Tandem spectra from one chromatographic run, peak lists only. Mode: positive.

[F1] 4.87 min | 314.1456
298.117	100
144.045	72
130.064	68
113.026	67
312.143	66
266.089	51
158.060	51
289.056	44
284.083	40
296.130	40
295.065	39
174.047	36
270.060	32
100.074	31
109.060	28
294.090	27
180.064	26
111.030	25
132.043	24
138.066	24
283.094	24
285.096	24
125.077	23
104.045	22
107.086	22
280.180	22
133.048	22
126.040	21

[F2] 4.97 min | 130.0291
112.024	100
114.049	22
113.028	18
130.029	9
90.004	6
118.124	4

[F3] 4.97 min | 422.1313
290.094	100
124.084	15
263.048	15
125.071	14
358.122	13
130.053	12
311.096	12
393.128	12
319.124	12
328.128	12
111.040	12
145.042	12
363.105	12
379.155	12
291.979	11
385.109	11
291.069	11
326.081	11
126.035	10
261.094	10
338.041	10
356.049	10
272.061	10
312.073	10
96.079	10
115.059	9
306.086	9
158.079	9

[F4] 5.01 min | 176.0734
130.064	100
103.052	96
102.045	34
131.070	14
128.047	14
104.053	10
158.065	9
159.060	5
174.053	4
100.073	4
129.059	3
161.042	2
118.053	2
117.049	2

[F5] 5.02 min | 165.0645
105.065	100
107.048	95
92.055	34
106.058	34
118.094	28
115.854	25
110.094	24
119.036	24
96.006	22
118.965	14
103.049	11
121.112	5

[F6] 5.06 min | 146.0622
146.063	100
113.028	57
104.044	15
92.055	14
103.095	14
115.049	14
117.051	14
91.065	13
144.076	13
118.068	11
114.021	10

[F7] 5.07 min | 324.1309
324.135	100
136.063	38
322.131	13
307.117	13
306.103	13
308.151	10
97.033	9
111.045	8
110.083	8
123.072	8
160.072	8
137.065	8
96.049	7
290.049	7
135.067	7
246.068	7
154.059	7
279.098	7
107.051	6
311.075	6
108.059	6
274.151	6
293.124	6
101.031	6
106.059	6
155.067	6
109.053	6
130.066	6

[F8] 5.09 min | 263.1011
120.044	100
105.038	72
130.051	69
99.039	66
115.052	48
145.085	47
102.037	46
104.044	43
117.051	43
128.042	42
147.069	40
263.104	39
98.042	37
159.063	36
114.028	34
261.052	31
136.065	29
119.036	28
246.042	27
148.052	26
106.056	26
112.091	26
118.066	25
143.125	25
131.056	25
103.062	24
129.041	23
155.124	22

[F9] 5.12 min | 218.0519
128.048	100
129.045	81
101.035	48
116.048	36
119.048	29
130.043	23
102.032	19
89.034	17
99.023	12
134.060	10
126.031	9
156.050	8
115.051	8
127.041	8
103.044	7
200.039	7
117.049	7
174.058	6
143.033	6
146.064	6
100.015	5
131.048	5
104.065	4
154.040	4
98.016	4
106.066	4
172.045	3
110.054	3

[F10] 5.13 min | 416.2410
416.238	100
154.090	10
110.059	6
321.048	6
130.060	5
280.128	5
414.201	5
380.212	5
277.222	5
356.103	5
98.080	5
271.138	5
118.081	4
287.061	4
147.092	4
108.105	4
126.094	4
143.035	4
367.125	4
169.068	4
176.071	4
285.109	4
372.091	4
396.183	4
273.069	3
274.107	3
310.120	3
325.082	3

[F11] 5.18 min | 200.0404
115.055	100
97.075	86
143.071	65
117.057	57
154.077	47
105.051	41
123.074	34
98.015	34
116.055	33
156.072	33
94.060	30
142.054	30
93.039	29
128.046	29
111.098	27
91.066	25
99.020	24
144.038	24
100.007	23
184.154	22
89.033	22
126.035	21
131.056	21
129.053	20
104.008	19
122.060	18
112.057	18
191.058	18

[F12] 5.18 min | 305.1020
277.112	100
123.078	33
278.122	25
110.059	22
122.073	21
107.049	20
97.005	19
274.079	17
147.059	15
113.018	13
98.013	13
124.093	13
159.067	12
156.075	11
105.063	11
303.109	11
136.065	10
96.049	10
138.997	10
131.075	10
109.014	9
285.094	9
133.083	9
106.096	8
144.044	8
272.134	8
287.108	8
137.105	8

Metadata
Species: Bacteria (unidentified marine isolate)
Mass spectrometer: micrOTOF-Q II
Sample: method: C18 reverse phase, ESI positive, micrOTOF-Q II; extract: ethyl acetate; material: bacterial culture extract; medium: A1 liquid medium; insecticidal activity class: C
Dataset: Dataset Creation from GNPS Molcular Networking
